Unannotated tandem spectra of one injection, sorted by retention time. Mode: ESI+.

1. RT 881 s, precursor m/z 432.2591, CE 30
#1 54.9937 3711
#2 65.9859 3855
#3 88.1120 10000
#4 175.8924 4158
#5 283.8365 4023
#6 400.3635 3784
#7 402.0285 4055

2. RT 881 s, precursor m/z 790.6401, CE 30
#1 184.0737 10000
#2 308.9129 4238

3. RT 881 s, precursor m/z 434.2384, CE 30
#1 88.1115 9800
#2 129.4789 8408
#3 156.5782 10000
#4 290.9609 8984

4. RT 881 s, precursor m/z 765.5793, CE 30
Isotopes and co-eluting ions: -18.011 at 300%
#1 102.1275 2185
#2 120.9661 3650
#3 164.0080 10000
#4 184.0736 3491
#5 238.2868 1387
#6 298.7448 1453
#7 497.0961 1598
#8 603.5379 4958
#9 625.5193 6382
#10 691.7075 1448
#11 723.4965 2693

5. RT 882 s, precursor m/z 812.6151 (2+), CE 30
#1 184.0731 10000
#2 185.0767 385
#3 639.5373 342
#4 640.5377 310
#5 763.5251 368
#6 764.5264 322
#7 823.6025 473

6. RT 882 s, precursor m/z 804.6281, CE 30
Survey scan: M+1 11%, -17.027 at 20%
#1 86.0967 483
#2 184.0731 10000
#3 185.0766 4355
#4 186.0778 4121
#5 187.0818 795
#6 804.6362 333

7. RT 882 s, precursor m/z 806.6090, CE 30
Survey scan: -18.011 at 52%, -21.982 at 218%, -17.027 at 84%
#1 117.0588 349
#2 184.0731 10000
#3 192.1379 366
#4 207.8889 396
#5 340.6673 418

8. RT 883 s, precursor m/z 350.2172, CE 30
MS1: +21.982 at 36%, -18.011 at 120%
#1 118.9348 10000
#2 148.9695 8442
#3 222.0065 9497
#4 236.1834 9785
#5 316.6828 9014

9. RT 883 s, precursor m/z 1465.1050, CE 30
#1 157.7982 5142
#2 184.0734 6963
#3 308.7314 4846
#4 586.0946 7007
#5 591.5399 10000
#6 1077.3145 6724

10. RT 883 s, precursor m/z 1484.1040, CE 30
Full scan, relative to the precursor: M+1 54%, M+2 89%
#1 283.9442 4600
#2 361.2711 10000
#3 591.5341 9497
#4 1015.6401 5059
#5 1185.4235 4851
#6 1308.7845 5068

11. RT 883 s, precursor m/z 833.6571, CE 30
#1 125.1141 1002
#2 173.0710 997
#3 184.0732 10000
#4 185.0765 1185
#5 192.7936 1060
#6 344.7742 960
#7 353.9854 1062
#8 803.2258 966

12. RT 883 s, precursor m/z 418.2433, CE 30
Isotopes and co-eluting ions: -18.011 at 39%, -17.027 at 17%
#1 54.5689 7261
#2 62.7158 8418
#3 108.2022 8340
#4 185.8776 7788
#5 311.6267 10000
#6 317.5235 7622

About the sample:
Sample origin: Caenorhabditis elegans
Acquired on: Thermo Orbitrap ID-X Tribrid
Genotype: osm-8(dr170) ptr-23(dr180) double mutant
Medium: NGM plates with OP50, 51 mM NaCl
Method: positive mode lipidomics, C18
Material: whole worms (day 1 adults)
Time: day 1 adult
Sample: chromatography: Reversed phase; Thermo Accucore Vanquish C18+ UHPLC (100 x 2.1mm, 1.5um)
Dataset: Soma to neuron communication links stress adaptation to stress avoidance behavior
